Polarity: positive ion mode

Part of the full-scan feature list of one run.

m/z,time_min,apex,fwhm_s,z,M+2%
570.492,14.33,5.7e1,26,-,-
111.025,14.35,1.1e2,9,-,-
186.994,14.35,2.1e1,11,-,-
570.490,14.61,4.1e1,19,-,-
245.894,14.62,2.2e1,10,-,-
256.276,14.67,6.9e1,8,-,-
427.402,14.71,4.7e1,23,-,-
482.437,14.71,2.9e1,9,-,-
141.002,14.74,2.8e1,13,-,-
270.296,14.88,8.3e1,5,1,-
282.297,14.93,5.0e1,8,-,-
241.899,14.96,2.0e1,5,-,-
139.997,14.98,1.9e1,17,-,-
658.550,15.01,2.1e1,28,-,-
427.400,15.07,2.7e1,19,-,-
111.025,15.08,1.4e2,13,-,-
139.993,15.08,2.7e1,7,-,-
245.899,15.10,3.6e1,33,-,-
147.943,15.10,2.4e1,17,-,-
100.964,15.10,2.2e1,5,-,-
526.463,15.10,2.2e1,24,-,-
245.894,15.12,3.4e1,31,-,-
391.307,15.13,2.2e1,26,-,-
184.999,15.18,3.3e1,11,-,-
570.493,15.18,2.7e1,10,-,-
243.899,15.20,7.1e1,78,-,-
100.968,15.20,1.9e1,7,-,-
101.972,15.22,2.9e1,19,-,-
135.980,15.24,2.1e1,20,-,-
115.972,15.25,1.4e2,33,-,-
117.968,15.25,5.7e1,26,-,-
101.974,15.25,2.6e1,36,-,-
138.987,15.29,6.4e1,46,-,-
112.023,15.29,5.3e1,24,-,-
101.015,15.29,4.5e1,43,-,-
113.972,15.30,3.5e1,36,-,-
526.471,15.30,2.5e1,7,-,-
101.514,15.32,4.9e1,44,-,-
182.975,15.34,5.3e1,10,1,-
133.984,15.35,4.4e1,30,-,-
186.984,15.37,1.9e1,6,-,-
927.304,15.37,1.9e1,9,-,-
371.129,15.39,2.3e1,6,-,-
139.995,15.41,3.1e1,8,-,-
141.008,15.41,2.1e1,10,-,-
145.964,15.42,3.0e1,62,-,-
338.358,15.44,3.3e1,16,-,-
391.312,15.44,2.2e1,11,-,-
144.994,15.44,2.0e1,9,-,-
614.527,15.46,2.3e1,11,-,-
427.406,15.46,2.2e1,6,-,-
702.581,15.46,2.0e1,15,-,-
536.194,15.49,2.0e1,11,1,-
149.942,15.51,2.6e1,32,-,-
139.998,15.53,2.6e1,14,-,-
272.292,15.54,1.7e2,5,-,-
256.278,15.54,4.3e1,8,-,-
391.314,15.54,2.4e1,5,1,-
658.551,15.56,2.5e1,18,-,-
184.996,15.61,2.5e1,33,-,-
141.000,15.63,2.6e1,8,-,-
526.463,15.64,3.1e1,8,-,-
482.430,15.64,2.1e1,21,-,-
715.235,15.70,2.1e1,15,-,-
112.023,15.71,5.0e1,6,-,-
406.355,15.71,3.1e1,11,-,-
102.093,15.73,2.4e1,22,-,-
715.241,15.73,1.9e1,16,-,-
338.361,15.75,2.9e2,11,1,-
384.369,15.75,1.9e2,10,1,-
484.434,15.76,4.5e1,13,-,-
391.309,15.83,2.7e1,27,-,-
410.952,15.87,3.2e1,3,-,-
391.302,15.87,2.3e1,14,-,-
614.519,15.90,2.8e1,19,-,-
170.105,15.92,1.8e1,9,-,-
111.025,15.93,5.7e1,5,-,-
526.469,15.93,2.7e1,8,-,-
139.996,15.97,1.9e1,21,-,-
147.942,16.02,3.6e1,54,-,-
170.108,16.02,2.5e1,36,-,-
284.310,16.04,1.5e2,6,-,-
243.901,16.04,3.9e1,6,-,-
384.371,16.04,2.9e1,18,-,-
310.328,16.09,6.0e1,6,-,-
100.514,16.10,4.6e1,16,-,-
271.294,16.12,2.2e1,9,-,-
271.285,16.14,2.3e1,14,-,-
536.203,16.19,2.2e1,9,-,-
143.971,16.22,2.4e1,14,-,-
102.099,16.26,2.6e1,23,-,-
243.901,16.31,2.7e1,19,-,-
629.227,16.32,2.2e1,6,-,-
147.944,16.39,2.7e1,7,-,-
149.943,16.46,3.9e1,44,-,-
101.077,16.51,1.9e2,111,-,-
102.099,16.78,2.4e1,11,-,-
102.096,16.92,2.5e1,7,-,-
149.942,16.94,2.1e1,10,-,-
610.218,16.97,5.0e1,10,1,-
536.199,17.07,1.1e2,9,1,-
144.995,17.07,1.8e1,15,-,-
338.363,17.11,8.6e1,5,-,-
102.098,17.11,3.2e1,31,-,-
149.942,17.41,2.4e1,21,-,-
102.134,17.60,4.8e1,9,-,-
112.096,17.60,2.1e1,6,-,-
102.097,17.62,6.3e1,11,-,-
158.976,17.72,3.4e1,7,-,-
226.966,17.74,6.6e1,7,-,-
430.944,17.77,2.9e1,8,-,-
149.943,17.79,2.6e1,7,-,-
105.967,17.82,4.8e1,6,-,-
139.998,17.84,3.9e2,5,-,-
117.968,17.84,3.0e2,6,-,-
111.026,17.84,2.5e2,3,-,-
133.985,17.84,2.1e2,5,-,-
100.020,17.84,1.1e2,6,-,-
370.827,17.84,7.2e1,5,-,-
153.972,17.85,5.2e1,6,-,-
109.976,17.85,5.2e1,8,-,-
158.013,17.85,3.2e1,12,-,-
108.970,17.87,8.6e1,11,-,-
241.901,17.87,4.6e1,6,-,-
126.977,17.89,4.1e1,14,-,-
155.983,17.89,3.2e1,13,-,-
213.906,17.89,2.4e1,6,-,-
131.941,17.91,2.4e1,4,-,-
445.798,17.91,2.1e1,7,-,-
113.969,17.92,4.7e2,17,-,-
159.978,17.92,7.9e1,19,-,-
141.967,17.94,5.3e2,17,-,-
111.978,17.94,6.5e1,13,-,-
136.469,17.94,5.1e1,10,-,-
363.812,17.94,4.3e1,7,-,-
131.982,17.94,2.5e1,11,-,-
453.810,17.96,1.3e2,11,1,-
128.960,17.96,1.3e2,22,-,-
408.811,17.96,1.3e2,12,-,-
246.880,17.96,1.2e2,12,-,-
275.906,17.96,5.8e1,9,-,-
525.724,17.96,4.2e1,14,-,-
155.011,17.96,3.6e1,15,-,-
158.969,17.97,5.2e2,21,-,-
112.965,17.97,1.3e2,14,-,-
117.944,17.97,8.8e1,16,-,-
142.973,17.97,8.6e1,14,-,-
263.882,17.97,7.2e1,7,-,-
262.878,17.97,6.4e1,7,-,-
494.841,17.97,4.9e1,11,-,-
114.977,17.99,1.1e2,18,-,-
186.000,17.99,4.5e1,10,-,-
480.721,17.99,4.1e1,8,-,-
147.970,17.99,2.2e1,7,-,-
293.890,17.99,2.0e1,7,-,-
287.904,18.01,8.3e1,11,-,-
642.645,18.01,2.8e1,5,-,-
415.801,18.01,2.7e1,8,-,-
176.983,18.01,2.6e1,9,-,-
289.844,18.01,2.1e1,8,-,-
156.978,18.02,5.4e1,19,-,-
637.630,18.02,2.0e1,11,-,-
130.975,18.04,1.3e2,20,-,-
300.876,18.04,6.7e1,15,-,-
401.779,18.04,2.8e1,8,-,-
256.874,18.06,5.1e1,17,-,-
445.790,18.06,4.1e1,13,-,-
404.781,18.06,2.6e1,6,-,-
448.799,18.06,2.3e1,6,-,-
298.874,18.08,6.2e1,16,-,-
441.787,18.08,3.6e1,11,-,-
444.793,18.08,3.4e1,14,-,-
439.789,18.08,3.2e1,16,-,-
446.786,18.11,2.5e1,15,-,-
517.697,18.11,2.0e1,8,-,-
712.571,18.11,1.8e1,6,-,-
443.796,18.13,5.0e1,5,-,-
297.889,18.13,1.9e1,6,-,-
521.699,18.13,1.8e1,10,-,-
634.623,18.13,1.8e1,7,-,-
302.869,18.16,6.4e1,7,-,-
542.671,18.16,1.8e1,4,-,-
447.797,18.23,2.6e1,8,-,-
384.868,18.23,1.9e1,4,-,-
306.894,18.25,2.9e1,11,-,-
382.867,18.25,2.1e1,8,-,-
402.770,18.26,1.9e1,8,-,-
383.864,18.28,1.9e1,15,-,-
380.857,18.30,2.0e1,10,-,-
304.872,18.33,2.8e1,5,-,-
444.787,18.38,1.9e1,8,-,-
114.976,18.40,3.9e1,5,-,-
139.998,18.45,4.2e1,31,-,-
297.098,18.47,2.2e1,7,-,-
137.971,18.47,2.0e1,14,-,-
147.962,18.50,2.0e1,44,-,-
297.105,18.55,2.1e1,7,-,-
185.998,18.60,2.0e1,21,-,-
184.998,18.65,7.7e1,24,-,-
145.940,18.67,5.0e1,11,-,-
139.995,18.67,3.7e1,5,-,-
146.966,18.67,1.8e1,13,-,-
145.960,18.76,1.1e2,9,-,-
130.978,18.76,2.9e1,5,-,-
281.070,18.77,2.2e1,9,-,-
143.001,18.79,3.5e1,39,-,-
128.962,18.81,2.9e1,6,-,-
114.969,18.82,3.8e1,11,-,-
297.098,18.91,2.9e1,13,-,-
145.938,18.94,4.7e1,22,-,-
139.995,18.98,4.5e1,12,-,-
114.964,19.01,2.7e1,14,-,-
281.067,19.06,2.5e1,11,-,-
182.975,19.10,2.9e1,20,-,-
154.974,19.15,2.2e1,14,-,-
117.943,19.21,3.1e1,37,-,-
115.974,19.30,2.1e1,25,-,-
186.976,19.32,6.9e1,10,-,-
281.071,19.32,2.1e1,10,-,-
